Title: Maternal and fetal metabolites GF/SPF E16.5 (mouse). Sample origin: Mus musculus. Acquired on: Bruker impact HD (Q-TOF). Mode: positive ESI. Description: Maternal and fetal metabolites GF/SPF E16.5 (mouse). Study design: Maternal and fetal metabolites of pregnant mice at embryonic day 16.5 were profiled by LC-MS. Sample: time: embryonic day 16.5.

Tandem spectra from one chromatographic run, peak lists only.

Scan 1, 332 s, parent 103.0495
ProductMz	norm. int. [%]
79.018	42
88.022	97
97.027	100
100.032	6
103.051	19

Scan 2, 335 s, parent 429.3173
ProductMz	norm. int. [%]
135.121	12
140.900	8
169.097	7
171.134	8
181.044	6
278.932	5
301.086	5
301.812	6
307.061	8
311.240	10
327.272	7
358.022	5
386.731	9
388.891	7
389.044	6
389.911	10
427.127	7
429.319	100

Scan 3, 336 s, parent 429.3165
ProductMz	norm. int. [%]
141.998	6
167.036	6
220.938	6
257.107	5
261.132	8
298.907	6
310.868	11
313.939	5
323.958	6
347.173	5
370.877	5
371.025	5
382.400	6
386.910	5
387.348	5
394.941	7
408.792	5
429.318	100

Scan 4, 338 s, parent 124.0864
ProductMz	norm. int. [%]
96.041	8
100.028	25
118.023	10
124.085	100

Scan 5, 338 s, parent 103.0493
ProductMz	norm. int. [%]
79.017	43
88.023	100
89.020	6
90.018	3
97.028	49
100.030	6

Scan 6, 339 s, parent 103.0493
ProductMz	norm. int. [%]
79.016	11
88.023	100
97.028	35
100.033	8
103.053	3

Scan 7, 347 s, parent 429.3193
ProductMz	norm. int. [%]
80.947	10
200.070	6
212.949	8
215.143	8
236.948	7
256.312	7
262.903	10
286.901	9
307.795	10
327.265	8
334.877	10
344.900	6
349.065	8
351.961	9
381.451	9
410.323	8
412.319	9
429.318	100

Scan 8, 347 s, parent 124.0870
ProductMz	norm. int. [%]
83.020	9
100.028	11
124.087	100

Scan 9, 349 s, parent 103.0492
ProductMz	norm. int. [%]
79.018	37
87.980	7
88.024	100
97.027	71
100.032	4
103.051	4

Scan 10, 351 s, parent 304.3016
ProductMz	norm. int. [%]
83.046	6
97.101	9
125.027	7
135.012	6
149.127	11
179.001	7
197.883	5
212.237	6
221.944	8
250.975	10
252.125	7
260.039	8
269.003	9
270.025	5
277.000	10
282.984	8
287.211	5
304.302	100

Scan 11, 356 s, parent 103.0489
ProductMz	norm. int. [%]
79.016	40
84.960	8
88.023	100
97.028	84
100.136	5

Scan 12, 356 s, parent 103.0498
ProductMz	norm. int. [%]
79.017	16
88.022	100
89.026	15
97.028	41
100.030	8
103.048	17

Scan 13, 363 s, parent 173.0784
ProductMz	norm. int. [%]
103.077	5
130.063	4
131.915	6
131.939	6
132.893	4
143.960	3
148.943	5
149.942	13
150.015	4
151.938	2
167.952	4
173.080	100

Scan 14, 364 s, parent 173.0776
ProductMz	norm. int. [%]
84.956	7
130.067	9
132.101	6
148.976	6
149.936	17
150.015	6
154.970	4
173.079	100

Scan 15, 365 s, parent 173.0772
ProductMz	norm. int. [%]
83.084	6
83.973	6
131.930	9
149.940	12
155.972	8
173.078	100

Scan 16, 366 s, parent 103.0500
ProductMz	norm. int. [%]
79.018	32
88.022	100
97.027	37
100.035	9
103.049	5

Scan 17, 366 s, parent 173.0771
ProductMz	norm. int. [%]
130.066	16
149.940	12
150.017	10
152.929	8
173.079	100

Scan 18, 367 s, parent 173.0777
ProductMz	norm. int. [%]
116.002	8
125.973	5
141.958	4
148.019	6
149.939	4
168.016	7
173.078	100

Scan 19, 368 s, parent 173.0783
ProductMz	norm. int. [%]
83.012	10
130.071	5
131.930	7
142.874	13
148.978	6
149.940	20
157.011	9
173.077	100

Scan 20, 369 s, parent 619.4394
ProductMz	norm. int. [%]
115.037	6
229.127	8
307.905	5
372.741	4
372.864	5
378.024	4
385.115	4
386.729	4
390.959	4
411.107	7
449.015	6
465.056	6
499.846	5
501.490	5
565.026	7
616.360	5
617.387	5
619.440	100

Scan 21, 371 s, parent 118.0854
ProductMz	norm. int. [%]
117.002	10
117.960	11
117.974	10
118.085	100

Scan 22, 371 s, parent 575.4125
ProductMz	norm. int. [%]
166.981	5
208.962	8
242.929	5
280.859	5
280.968	5
310.928	5
314.336	5
367.342	6
421.050	6
425.444	7
440.945	7
475.891	4
528.504	6
531.514	4
543.496	4
547.024	4
554.887	5
575.415	100

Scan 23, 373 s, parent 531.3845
ProductMz	norm. int. [%]
190.848	4
229.014	4
254.998	3
292.984	3
360.784	3
363.305	3
395.855	5
414.931	3
433.044	3
434.936	3
438.752	4
452.853	4
465.542	5
487.839	5
490.054	3
496.207	3
503.155	3
531.386	100

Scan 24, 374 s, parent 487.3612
ProductMz	norm. int. [%]
187.006	2
196.975	3
217.922	2
281.026	4
290.865	3
305.152	3
313.836	3
315.835	3
342.906	2
375.387	2
380.889	2
388.958	3
401.688	3
424.745	2
442.918	3
451.199	3
453.994	3
487.364	100

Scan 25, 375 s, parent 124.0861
ProductMz	norm. int. [%]
104.014	11
124.087	100

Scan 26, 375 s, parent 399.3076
ProductMz	norm. int. [%]
80.948	11
109.880	8
194.984	6
254.831	5
294.877	5
294.967	5
304.987	5
311.312	8
317.038	5
331.887	6
339.219	5
354.422	6
356.682	4
361.923	4
365.895	6
384.376	8
397.733	5
399.311	100

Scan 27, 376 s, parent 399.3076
ProductMz	norm. int. [%]
171.009	4
215.095	3
226.964	4
244.966	5
247.025	5
276.045	4
276.995	4
293.969	5
296.945	4
308.964	5
311.283	5
324.903	5
335.857	3
373.872	5
382.371	4
390.815	5
394.224	4
399.306	100

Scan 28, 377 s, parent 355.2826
ProductMz	norm. int. [%]
80.947	12
97.106	15
125.029	12
131.003	8
166.863	10
167.124	9
179.001	11
180.181	8
221.155	11
249.072	13
259.005	8
263.234	10
285.878	13
295.103	10
330.888	8
331.308	31
350.318	9
355.280	100

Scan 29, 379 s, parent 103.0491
ProductMz	norm. int. [%]
74.977	6
79.017	18
87.954	7
88.022	100
88.105	7
91.021	5
97.028	50
100.030	7

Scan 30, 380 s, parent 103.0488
ProductMz	norm. int. [%]
79.017	36
83.026	3
84.958	3
88.023	100
88.069	4
89.023	2
97.027	47
100.028	4
103.052	4

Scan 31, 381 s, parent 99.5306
ProductMz	norm. int. [%]
78.998	28
79.016	15
87.003	100
96.007	42
97.008	25

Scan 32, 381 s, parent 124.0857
ProductMz	norm. int. [%]
100.032	10
124.086	100

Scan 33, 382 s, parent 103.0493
ProductMz	norm. int. [%]
79.018	12
84.961	4
88.022	100
88.043	4
97.027	40
98.017	4
100.034	4
103.050	3

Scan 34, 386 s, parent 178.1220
ProductMz	norm. int. [%]
94.063	8
120.050	8
131.004	8
135.088	5
141.002	12
149.010	6
178.122	100

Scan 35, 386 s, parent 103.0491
ProductMz	norm. int. [%]
79.020	6
79.100	8
88.023	100
97.029	59
100.029	7

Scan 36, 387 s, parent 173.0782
ProductMz	norm. int. [%]
85.103	12
130.939	9
131.928	14
132.004	8
138.963	5
149.938	8
155.973	5
167.976	8
173.076	100

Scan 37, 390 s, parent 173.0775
ProductMz	norm. int. [%]
80.945	12
88.073	11
90.902	7
116.017	9
130.935	14
131.913	9
131.930	9
132.003	5
133.926	17
133.968	13
149.143	13
149.940	16
149.998	10
173.077	100

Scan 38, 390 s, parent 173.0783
ProductMz	norm. int. [%]
113.059	6
125.934	5
130.061	17
131.931	10
149.945	17
173.078	100

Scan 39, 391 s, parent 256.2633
ProductMz	norm. int. [%]
138.899	7
169.930	5
195.964	8
215.073	8
229.947	4
235.021	13
256.265	100

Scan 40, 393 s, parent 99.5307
ProductMz	norm. int. [%]
87.005	29
96.009	100
96.529	21
99.530	26

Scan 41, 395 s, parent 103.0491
ProductMz	norm. int. [%]
79.018	24
87.932	2
88.023	76
88.123	3
89.073	7
89.101	3
97.028	100
103.047	4

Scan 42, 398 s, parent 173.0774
ProductMz	norm. int. [%]
90.903	8
94.942	8
99.002	9
132.003	9
133.928	7
148.994	8
149.942	35
150.014	8
151.025	10
173.077	100

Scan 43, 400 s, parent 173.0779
ProductMz	norm. int. [%]
132.888	8
142.964	6
149.937	6
154.939	11
161.003	6
166.024	6
167.019	7
167.947	7
173.076	100

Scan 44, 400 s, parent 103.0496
ProductMz	norm. int. [%]
78.982	6
79.020	17
84.044	4
88.023	100
88.083	6
90.020	7
91.021	6
97.029	36
100.119	4
103.050	5

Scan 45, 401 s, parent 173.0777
ProductMz	norm. int. [%]
99.040	5
119.024	7
128.102	7
131.928	14
143.979	7
148.979	9
149.936	13
150.935	3
170.003	7
173.079	100

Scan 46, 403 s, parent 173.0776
ProductMz	norm. int. [%]
117.010	10
132.888	8
134.072	7
173.079	100

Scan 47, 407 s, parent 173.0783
ProductMz	norm. int. [%]
90.870	7
90.899	10
107.088	13
131.115	6
148.982	10
149.940	30
150.012	19
150.967	10
155.968	9
167.960	14
173.079	100

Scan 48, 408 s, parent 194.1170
ProductMz	norm. int. [%]
107.046	6
109.931	10
123.972	5
130.013	6
135.042	32
136.046	4
139.086	12
170.154	9
170.947	6
170.973	8
172.011	8
176.085	7
177.015	6
194.115	100

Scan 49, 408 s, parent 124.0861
ProductMz	norm. int. [%]
83.021	5
113.965	6
121.055	10
124.085	100

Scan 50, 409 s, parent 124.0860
ProductMz	norm. int. [%]
97.025	5
109.037	5
115.962	3
124.086	100

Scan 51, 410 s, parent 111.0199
ProductMz	norm. int. [%]
78.001	20
82.997	18
87.005	100
88.999	10
94.942	15
96.005	19
97.009	25
99.011	35
100.940	16
109.022	24
111.016	26

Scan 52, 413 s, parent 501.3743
ProductMz	norm. int. [%]
99.991	6
101.072	5
190.927	5
198.917	4
285.176	4
286.780	4
304.920	4
307.854	3
324.780	4
346.900	5
373.085	4
376.876	5
379.003	5
394.965	4
421.202	4
445.099	3
452.927	4
501.376	100

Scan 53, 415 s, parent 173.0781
ProductMz	norm. int. [%]
125.969	8
130.061	4
131.924	10
135.970	9
149.943	20
150.011	7
152.114	4
173.077	100

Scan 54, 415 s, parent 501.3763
ProductMz	norm. int. [%]
182.999	6
245.974	5
307.140	6
312.875	7
339.204	8
345.973	8
346.870	5
363.754	7
367.196	5
372.956	12
389.855	5
402.932	5
429.213	10
434.825	7
468.683	7
488.766	7
499.586	8
501.375	100

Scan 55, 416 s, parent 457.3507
ProductMz	norm. int. [%]
128.954	4
168.973	5
286.921	4
304.882	3
316.969	3
335.149	4
337.781	5
339.823	3
351.034	3
351.294	6
377.224	4
382.890	5
409.031	3
410.005	4
414.789	3
418.988	3
426.307	4
457.348	100

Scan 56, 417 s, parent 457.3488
ProductMz	norm. int. [%]
169.016	6
200.916	7
217.080	7
234.981	7
254.911	6
262.923	4
277.927	5
286.850	8
314.212	6
336.290	10
341.013	8
365.875	7
367.200	12
398.949	8
408.129	10
450.885	4
455.328	7
457.346	100

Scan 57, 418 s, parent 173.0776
ProductMz	norm. int. [%]
88.944	6
128.984	7
131.031	8
131.926	11
132.882	5
149.940	9
150.010	8
151.934	12
167.948	15
169.956	16
173.078	100

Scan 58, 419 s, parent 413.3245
ProductMz	norm. int. [%]
132.985	18
182.951	13
197.104	14
232.900	12
238.953	12
252.799	13
272.972	11
291.911	8
297.201	8
305.920	9
340.828	9
344.953	11
352.065	9
354.072	12
357.183	8
387.977	12
408.887	11
413.326	100

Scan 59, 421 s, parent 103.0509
ProductMz	norm. int. [%]
78.991	17
88.024	51
97.028	100
98.029	11
103.051	8

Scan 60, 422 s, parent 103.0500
ProductMz	norm. int. [%]
79.018	41
88.023	100
97.026	39
100.028	8
103.049	6

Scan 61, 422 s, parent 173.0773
ProductMz	norm. int. [%]
131.936	13
140.949	5
149.938	10
160.998	9
173.078	100

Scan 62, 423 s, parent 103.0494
ProductMz	norm. int. [%]
79.016	43
82.919	14
83.018	10
88.022	100
97.027	87
100.032	11
103.045	23

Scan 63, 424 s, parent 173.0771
ProductMz	norm. int. [%]
128.034	8
130.090	7
130.965	10
131.927	8
133.927	5
149.944	20
154.066	8
155.971	8
162.045	14
173.079	100

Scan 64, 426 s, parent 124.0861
ProductMz	norm. int. [%]
83.065	6
84.057	5
115.962	5
124.086	100

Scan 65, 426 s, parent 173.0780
ProductMz	norm. int. [%]
130.057	10
144.980	9
149.939	6
151.944	4
154.962	5
155.972	4
173.077	100

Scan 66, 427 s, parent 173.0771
ProductMz	norm. int. [%]
109.971	4
115.999	8
122.015	8
131.930	17
136.925	9
140.034	9
149.935	12
153.975	8
159.005	6
173.079	100

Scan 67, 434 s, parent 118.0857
ProductMz	norm. int. [%]
117.957	5
118.058	14
118.085	100

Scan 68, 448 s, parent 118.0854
ProductMz	norm. int. [%]
96.046	5
98.020	8
118.086	100

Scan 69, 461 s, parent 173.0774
ProductMz	norm. int. [%]
87.090	11
126.971	7
131.072	15
132.057	6
151.939	16
151.975	10
156.889	14
173.078	100

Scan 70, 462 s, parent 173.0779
ProductMz	norm. int. [%]
130.055	7
131.932	13
140.038	12
149.939	5
151.933	10
173.079	100

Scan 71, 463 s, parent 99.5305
ProductMz	norm. int. [%]
78.999	37
91.530	32
97.010	100
99.531	72

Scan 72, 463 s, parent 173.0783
ProductMz	norm. int. [%]
140.015	9
148.942	8
149.938	4
156.081	9
173.077	100

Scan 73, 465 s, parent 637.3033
ProductMz	norm. int. [%]
169.080	8
230.054	8
284.066	8
322.399	9
336.973	8
338.026	9
371.168	10
371.716	7
393.085	26
525.176	9
536.216	8
574.047	7
581.192	13
581.253	55
582.258	15
584.464	9
634.899	8
637.300	100

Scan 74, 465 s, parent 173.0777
ProductMz	norm. int. [%]
113.940	9
130.984	4
131.920	7
147.106	10
149.929	7
151.068	7
151.927	7
156.096	9
173.076	100
